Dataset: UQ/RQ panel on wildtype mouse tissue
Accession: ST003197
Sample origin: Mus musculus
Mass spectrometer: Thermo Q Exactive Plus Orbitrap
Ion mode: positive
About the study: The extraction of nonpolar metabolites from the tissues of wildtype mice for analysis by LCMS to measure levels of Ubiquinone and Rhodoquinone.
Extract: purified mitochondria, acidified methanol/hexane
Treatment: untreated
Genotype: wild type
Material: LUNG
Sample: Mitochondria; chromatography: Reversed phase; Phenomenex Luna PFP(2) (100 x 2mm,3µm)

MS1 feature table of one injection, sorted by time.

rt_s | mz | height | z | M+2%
310 | 645.332 | 1.4e4 | - | -
311 | 920.710 | 4.1e4 | - | -
311 | 922.745 | 4.0e4 | - | -
311 | 941.737 | 3.4e4 | - | -
311 | 643.610 | 3.0e4 | - | -
311 | 836.732 | 2.8e4 | - | -
311 | 687.414 | 2.7e4 | - | -
311 | 734.695 | 2.6e4 | - | -
311 | 687.563 | 2.5e4 | - | -
311 | 619.611 | 2.4e4 | - | -
311 | 879.762 | 2.2e4 | - | -
311 | 881.790 | 2.1e4 | - | -
311 | 834.736 | 2.1e4 | - | -
311 | 703.537 | 2.0e4 | - | -
311 | 677.483 | 1.5e4 | - | -
311 | 878.773 | 1.5e4 | - | -
311 | 726.463 | 4.3e4 | - | -
311 | 683.624 | 2.6e4 | - | -
311 | 699.622 | 2.4e4 | - | -
311 | 753.520 | 1.8e4 | - | -
311 | 711.651 | 1.7e4 | - | -
312 | 888.776 | 4.3e4 | - | -
312 | 827.706 | 3.3e4 | 1 | -
312 | 992.767 | 3.3e4 | 1 | 41
312 | 914.786 | 3.2e4 | - | -
312 | 862.772 | 2.9e4 | 1 | -
312 | 854.741 | 2.2e4 | - | -
312 | 729.626 | 1.9e4 | - | -
312 | 942.238 | 1.7e4 | - | -
312 | 801.693 | 1.6e4 | - | -
312 | 777.586 | 1.5e4 | - | -
313 | 826.673 | 4.4e4 | - | -
313 | 938.764 | 3.0e4 | - | -
313 | 822.745 | 2.9e4 | - | -
313 | 820.744 | 2.7e4 | - | -
313 | 808.723 | 2.5e4 | 1 | -
313 | 727.618 | 2.1e4 | - | -
313 | 931.710 | 2.0e4 | - | -
313 | 762.550 | 2.0e4 | - | -
313 | 711.640 | 1.8e4 | 1 | -
313 | 971.259 | 1.6e4 | - | -
313 | 747.696 | 1.6e4 | - | -
313 | 719.539 | 1.4e4 | - | -
313 | 733.672 | 1.3e4 | - | -
313 | 983.258 | 1.3e4 | - | -
313 | 713.653 | 3.8e4 | 1 | -
313 | 891.691 | 2.2e4 | - | -
313 | 691.651 | 2.1e4 | - | -
313 | 856.731 | 2.1e4 | - | -
313 | 865.688 | 1.9e4 | - | -
313 | 946.739 | 1.7e4 | - | -
313 | 680.670 | 1.7e4 | - | -
313 | 837.742 | 1.3e4 | - | -
314 | 716.538 | 2.3e4 | - | -
314 | 797.699 | 2.0e4 | - | -
314 | 793.593 | 1.9e4 | - | -
314 | 929.762 | 1.9e4 | - | -
314 | 969.755 | 1.6e4 | - | -
314 | 693.664 | 1.4e4 | - | -
314 | 937.746 | 4.0e4 | - | -
314 | 970.760 | 3.2e4 | - | -
314 | 795.696 | 2.9e4 | - | -
314 | 708.669 | 2.8e4 | - | -
314 | 932.804 | 2.7e4 | - | -
314 | 800.652 | 2.7e4 | - | -
314 | 751.518 | 2.6e4 | - | -
314 | 796.688 | 2.2e4 | - | -
314 | 784.695 | 2.0e4 | - | -
314 | 718.671 | 1.8e4 | 1 | -
314 | 861.737 | 1.7e4 | - | -
314 | 809.714 | 1.6e4 | - | -
314 | 838.737 | 1.6e4 | - | -
314 | 908.783 | 1.5e4 | - | -
314 | 689.644 | 1.3e4 | - | -
315 | 885.717 | 4.1e4 | - | -
315 | 799.639 | 3.8e4 | - | -
315 | 713.645 | 3.6e4 | - | -
315 | 887.751 | 2.5e4 | - | -
315 | 780.718 | 2.0e4 | - | -
315 | 934.822 | 1.4e4 | - | -
315 | 851.755 | 1.3e4 | - | -
316 | 773.629 | 4.0e4 | - | -
316 | 814.664 | 2.3e4 | - | -
316 | 783.702 | 2.2e4 | - | -
316 | 789.607 | 2.1e4 | - | -
316 | 815.653 | 2.1e4 | - | -
316 | 660.612 | 1.4e4 | - | -
316 | 863.625 | 1.4e4 | - | -
316 | 953.744 | 1.3e4 | - | -
316 | 768.678 | 4.6e4 | 1 | 28
316 | 696.656 | 4.0e4 | 1 | -
316 | 885.705 | 3.9e4 | - | -
316 | 880.775 | 3.4e4 | 1 | 47
316 | 943.755 | 3.3e4 | - | -
316 | 933.671 | 1.7e4 | - | -
316 | 949.688 | 1.7e4 | - | -
316 | 627.585 | 1.3e4 | - | -
316 | 715.652 | 1.3e4 | - | -
317 | 906.791 | 4.6e4 | - | -
317 | 778.742 | 2.4e4 | - | -
317 | 684.543 | 2.1e4 | - | -
317 | 878.780 | 1.9e4 | - | -
317 | 717.550 | 1.9e4 | - | -
317 | 833.595 | 1.7e4 | - | -
317 | 779.726 | 1.7e4 | - | -
317 | 964.698 | 1.7e4 | - | -
317 | 874.781 | 1.6e4 | - | -
317 | 823.740 | 1.6e4 | - | -
317 | 735.552 | 1.6e4 | - | -
317 | 719.546 | 1.5e4 | - | -
318 | 737.686 | 1.3e4 | - | -
318 | 678.678 | 5.0e4 | - | -
318 | 944.751 | 4.9e4 | 1 | -
318 | 945.745 | 3.5e4 | - | -
318 | 898.754 | 3.1e4 | - | -
318 | 734.700 | 2.8e4 | - | -
318 | 848.276 | 2.7e4 | 1 | 68
318 | 827.712 | 2.4e4 | - | -
318 | 695.555 | 2.4e4 | - | -
318 | 947.722 | 2.1e4 | - | -
318 | 702.658 | 2.1e4 | - | -
318 | 661.498 | 2.0e4 | - | -
318 | 754.641 | 1.9e4 | - | -
318 | 657.610 | 1.9e4 | - | -
318 | 785.693 | 1.8e4 | - | -
318 | 972.781 | 1.6e4 | - | -
318 | 715.663 | 1.5e4 | - | -
318 | 844.698 | 1.4e4 | - | -
318 | 608.585 | 1.3e4 | - | -
319 | 632.630 | 4.1e4 | - | -
319 | 656.616 | 3.7e4 | - | -
319 | 731.493 | 3.2e4 | - | -
319 | 753.513 | 2.7e4 | - | -
319 | 751.526 | 2.7e4 | - | -
319 | 811.720 | 2.2e4 | - | -
319 | 835.579 | 2.1e4 | - | -
319 | 752.704 | 1.7e4 | - | -
319 | 844.714 | 1.7e4 | - | -
319 | 689.530 | 1.7e4 | - | -
319 | 700.559 | 1.6e4 | - | -
319 | 661.625 | 1.4e4 | - | -
319 | 956.761 | 1.3e4 | - | -
319 | 602.586 | 1.3e4 | - | -
319 | 682.653 | 1.3e4 | - | -
319 | 910.706 | 2.1e4 | - | -
319 | 762.694 | 1.9e4 | - | -
319 | 928.772 | 1.8e4 | - | -
319 | 926.772 | 1.7e4 | - | -
319 | 938.289 | 1.6e4 | - | -
320 | 884.701 | 2.7e4 | - | -
320 | 695.547 | 2.2e4 | - | -
320 | 725.659 | 1.8e4 | - | -
321 | 666.697 | 5.1e4 | - | -
321 | 720.689 | 3.9e4 | - | -
321 | 732.543 | 3.0e4 | - | -
321 | 723.499 | 2.7e4 | - | -
321 | 783.692 | 2.4e4 | - | -
321 | 815.684 | 2.2e4 | - | -
321 | 975.758 | 2.1e4 | - | -
321 | 808.750 | 1.8e4 | - | -
321 | 722.694 | 1.8e4 | - | -
321 | 776.576 | 1.7e4 | - | -
321 | 807.751 | 1.6e4 | - | -
321 | 804.732 | 1.4e4 | - | -
321 | 820.477 | 1.3e4 | - | -
321 | 680.653 | 3.4e4 | - | -
321 | 748.711 | 3.3e4 | - | -
321 | 925.775 | 2.2e4 | - | -
321 | 601.467 | 1.9e4 | - | -
321 | 687.405 | 1.8e4 | - | -
321 | 980.279 | 1.6e4 | 1 | -
321 | 812.709 | 1.6e4 | - | -
321 | 974.750 | 1.5e4 | - | -
321 | 903.726 | 1.4e4 | - | -
321 | 681.670 | 1.3e4 | - | -
321 | 705.669 | 1.3e4 | - | -
322 | 621.445 | 4.5e4 | - | -
322 | 923.767 | 3.4e4 | - | -
322 | 688.523 | 3.2e4 | - | -
322 | 635.466 | 3.1e4 | - | -
322 | 632.553 | 2.9e4 | - | -
322 | 751.514 | 2.4e4 | - | -
322 | 792.749 | 2.1e4 | - | -
322 | 819.609 | 2.1e4 | - | -
322 | 727.468 | 1.9e4 | - | -
322 | 667.683 | 1.9e4 | - | -
322 | 782.704 | 1.7e4 | - | -
322 | 933.689 | 1.7e4 | - | -
322 | 775.579 | 1.7e4 | - | -
322 | 781.704 | 1.5e4 | - | -
322 | 738.669 | 1.4e4 | - | -
322 | 954.767 | 1.3e4 | - | -
322 | 642.508 | 3.0e4 | - | -
322 | 778.745 | 2.4e4 | - | -
322 | 899.759 | 2.2e4 | - | -
323 | 838.657 | 4.6e4 | - | -
323 | 839.661 | 4.3e4 | - | -
323 | 866.713 | 3.5e4 | - | -
323 | 810.556 | 2.6e4 | - | -
323 | 710.643 | 1.9e4 | - | -
323 | 711.648 | 1.8e4 | - | -
323 | 926.784 | 1.8e4 | - | -
323 | 776.735 | 1.8e4 | - | -
323 | 751.707 | 1.5e4 | - | -
323 | 826.711 | 1.5e4 | - | -
324 | 710.515 | 4.1e4 | - | -
324 | 952.711 | 3.6e4 | 1 | -
324 | 840.697 | 3.6e4 | - | -
324 | 980.741 | 3.4e4 | - | -
324 | 799.696 | 3.3e4 | - | -
324 | 814.673 | 3.1e4 | - | -
324 | 748.573 | 3.0e4 | - | -
324 | 860.734 | 3.0e4 | 1 | -
324 | 865.671 | 2.9e4 | - | -
324 | 808.742 | 2.2e4 | - | -
324 | 820.759 | 2.0e4 | - | -
324 | 821.734 | 2.0e4 | - | -
324 | 620.633 | 1.8e4 | - | -
324 | 641.479 | 1.7e4 | - | -
324 | 787.621 | 1.7e4 | - | -
324 | 746.561 | 1.6e4 | - | -
324 | 790.726 | 1.4e4 | - | -
324 | 701.653 | 1.3e4 | - | -
324 | 912.762 | 4.5e4 | 1 | -
324 | 679.462 | 4.2e4 | - | -
324 | 695.445 | 3.9e4 | 1 | -
324 | 822.745 | 3.8e4 | - | -
324 | 911.714 | 3.7e4 | - | -
324 | 728.592 | 2.6e4 | - | -
324 | 755.667 | 2.6e4 | - | -
324 | 941.778 | 2.5e4 | - | -
324 | 850.787 | 2.5e4 | - | -
324 | 907.663 | 2.5e4 | - | -
324 | 940.788 | 2.3e4 | - | -
324 | 844.708 | 2.2e4 | - | -
324 | 817.695 | 1.9e4 | - | -
324 | 963.679 | 1.8e4 | - | -
324 | 933.675 | 1.7e4 | - | -
325 | 942.758 | 5.0e4 | - | -
325 | 658.642 | 4.5e4 | 1 | -
325 | 943.777 | 3.9e4 | - | -
325 | 623.387 | 3.8e4 | 1 | -
325 | 855.760 | 3.6e4 | - | -
325 | 913.753 | 3.4e4 | - | -
325 | 853.745 | 2.1e4 | - | -
325 | 874.790 | 2.0e4 | 1 | -
325 | 656.515 | 1.9e4 | - | -
325 | 882.772 | 1.8e4 | - | -
325 | 873.756 | 1.6e4 | - | -
325 | 964.698 | 1.3e4 | - | -
326 | 890.790 | 5.0e4 | - | -
326 | 864.778 | 4.3e4 | - | -
326 | 914.789 | 4.1e4 | - | -
326 | 625.400 | 3.6e4 | - | -
326 | 883.688 | 2.8e4 | 1 | 109
326 | 815.678 | 2.8e4 | 1 | -
326 | 669.418 | 2.6e4 | - | -
326 | 940.800 | 2.5e4 | - | -
326 | 876.820 | 2.1e4 | - | -
326 | 776.745 | 1.8e4 | - | -
326 | 612.507 | 1.7e4 | - | -
326 | 640.661 | 1.7e4 | - | -
326 | 649.630 | 1.4e4 | - | -
326 | 684.638 | 1.3e4 | - | -
326 | 688.507 | 2.6e4 | - | -
326 | 852.746 | 1.9e4 | - | -
326 | 605.532 | 1.8e4 | - | -
326 | 661.640 | 1.5e4 | - | -
326 | 879.773 | 1.5e4 | - | -
327 | 855.751 | 4.0e4 | 1 | 39
327 | 829.724 | 2.6e4 | - | -
327 | 881.782 | 2.4e4 | - | -
327 | 777.576 | 1.7e4 | - | -
327 | 705.515 | 1.5e4 | - | -
327 | 743.542 | 3.8e4 | - | -
327 | 716.553 | 3.3e4 | - | -
327 | 916.814 | 2.7e4 | - | -
327 | 995.804 | 2.7e4 | 1 | -
327 | 994.793 | 2.6e4 | - | -
327 | 640.675 | 2.2e4 | - | -
327 | 882.789 | 2.1e4 | - | -
327 | 838.765 | 2.1e4 | - | -
327 | 780.711 | 1.7e4 | - | -
327 | 692.689 | 1.5e4 | - | -
327 | 752.698 | 1.4e4 | - | -
327 | 747.539 | 1.3e4 | - | -
328 | 752.527 | 5.0e4 | - | -
328 | 836.745 | 3.9e4 | 1 | -
328 | 974.726 | 3.9e4 | - | -
328 | 989.690 | 3.5e4 | 1 | -
328 | 916.806 | 3.5e4 | - | -
328 | 742.528 | 3.1e4 | - | -
328 | 710.504 | 3.0e4 | - | -
328 | 915.795 | 2.9e4 | - | -
328 | 828.707 | 2.7e4 | - | -
328 | 975.746 | 2.6e4 | - | -
328 | 762.562 | 2.1e4 | 1 | -
328 | 808.753 | 2.0e4 | - | -
328 | 865.774 | 1.9e4 | - | -
328 | 794.739 | 1.6e4 | - | -
328 | 650.422 | 1.6e4 | 1 | -
328 | 729.659 | 1.5e4 | - | -
328 | 773.697 | 1.4e4 | - | -
328 | 800.501 | 1.4e4 | - | -
328 | 786.583 | 1.3e4 | - | -
329 | 744.536 | 4.7e4 | 1 | -
329 | 841.697 | 4.4e4 | - | -
329 | 766.531 | 4.3e4 | - | -
329 | 696.657 | 2.7e4 | 1 | -
329 | 748.554 | 2.5e4 | - | -
329 | 811.729 | 2.4e4 | - | -
329 | 827.708 | 2.3e4 | - | -
329 | 977.713 | 2.2e4 | 1 | -
329 | 695.689 | 2.1e4 | - | -
329 | 850.801 | 1.9e4 | - | -
329 | 605.408 | 1.9e4 | - | -
329 | 784.570 | 1.7e4 | 1 | -
329 | 797.540 | 1.6e4 | - | -
329 | 803.499 | 1.5e4 | - | -
329 | 804.738 | 1.5e4 | - | -
329 | 889.787 | 3.7e4 | - | -
329 | 669.423 | 3.3e4 | 1 | -
329 | 909.680 | 3.2e4 | - | -
329 | 801.488 | 3.0e4 | - | -
329 | 910.702 | 2.9e4 | - | -
329 | 935.687 | 2.7e4 | - | -
329 | 746.554 | 2.7e4 | - | -
329 | 738.551 | 2.7e4 | - | -
329 | 802.485 | 2.6e4 | - | -
329 | 611.616 | 2.6e4 | - | -
329 | 798.710 | 2.2e4 | - | -
329 | 778.732 | 2.2e4 | - | -
329 | 853.756 | 2.2e4 | - | -
329 | 688.610 | 2.1e4 | - | -
329 | 766.711 | 2.0e4 | - | -
329 | 908.795 | 1.9e4 | - | -
329 | 819.590 | 1.8e4 | - | -
329 | 907.650 | 1.7e4 | - | -
329 | 648.458 | 1.6e4 | - | -
329 | 954.823 | 1.5e4 | - | -
329 | 749.544 | 1.5e4 | - | -
329 | 733.544 | 1.5e4 | - | -
329 | 906.805 | 1.4e4 | - | -
329 | 811.564 | 1.4e4 | - | -
329 | 674.511 | 1.4e4 | - | -
329 | 735.552 | 1.4e4 | - | -
329 | 804.490 | 1.4e4 | - | -
329 | 807.740 | 1.4e4 | - | -
329 | 677.474 | 1.4e4 | - | -
329 | 775.734 | 1.3e4 | - | -
329 | 993.686 | 1.3e4 | - | -
330 | 600.471 | 4.1e4 | - | -
330 | 694.676 | 3.0e4 | - | -
330 | 751.529 | 2.6e4 | - | -
330 | 771.683 | 2.1e4 | - | -
330 | 722.707 | 1.9e4 | - | -
330 | 745.673 | 1.7e4 | - | -
330 | 774.720 | 1.5e4 | - | -
330 | 930.765 | 1.5e4 | - | -
330 | 851.760 | 1.3e4 | - | -
330 | 923.733 | 5.0e4 | 1 | -
330 | 949.722 | 4.1e4 | - | -
330 | 965.688 | 3.6e4 | - | -
330 | 883.688 | 3.3e4 | - | -
330 | 766.733 | 2.6e4 | - | -
330 | 940.698 | 2.0e4 | - | -
330 | 854.736 | 2.0e4 | - | -
330 | 904.788 | 2.0e4 | - | -
330 | 741.674 | 1.9e4 | - | -
330 | 826.747 | 1.5e4 | - | -
330 | 823.745 | 1.5e4 | - | -
330 | 790.578 | 1.4e4 | - | -
330 | 765.714 | 1.3e4 | - | -
331 | 866.725 | 3.0e4 | - | -
331 | 974.779 | 2.0e4 | - | -
331 | 929.731 | 2.0e4 | - | -
331 | 859.685 | 2.0e4 | - | -
331 | 797.727 | 1.9e4 | - | -
331 | 850.792 | 1.8e4 | - | -
331 | 876.818 | 1.8e4 | - | -
332 | 710.515 | 2.6e4 | - | -
332 | 824.736 | 1.5e4 | - | -
332 | 706.691 | 1.3e4 | - | -
332 | 917.700 | 1.3e4 | - | -
332 | 706.499 | 1.3e4 | - | -
332 | 858.671 | 2.0e4 | - | -
332 | 880.768 | 1.9e4 | - | -
332 | 697.657 | 1.5e4 | - | -
332 | 695.680 | 1.4e4 | - | -
333 | 679.678 | 3.8e4 | - | -
333 | 723.501 | 2.6e4 | - | -
333 | 655.495 | 2.2e4 | - | -
333 | 799.725 | 2.2e4 | - | -
333 | 952.725 | 1.8e4 | - | -
333 | 832.640 | 1.5e4 | - | -
334 | 683.635 | 3.4e4 | - | -
334 | 794.768 | 1.6e4 | - | -
334 | 753.676 | 1.5e4 | - | -
334 | 925.708 | 3.2e4 | - | -
335 | 730.424 | 3.7e4 | - | -
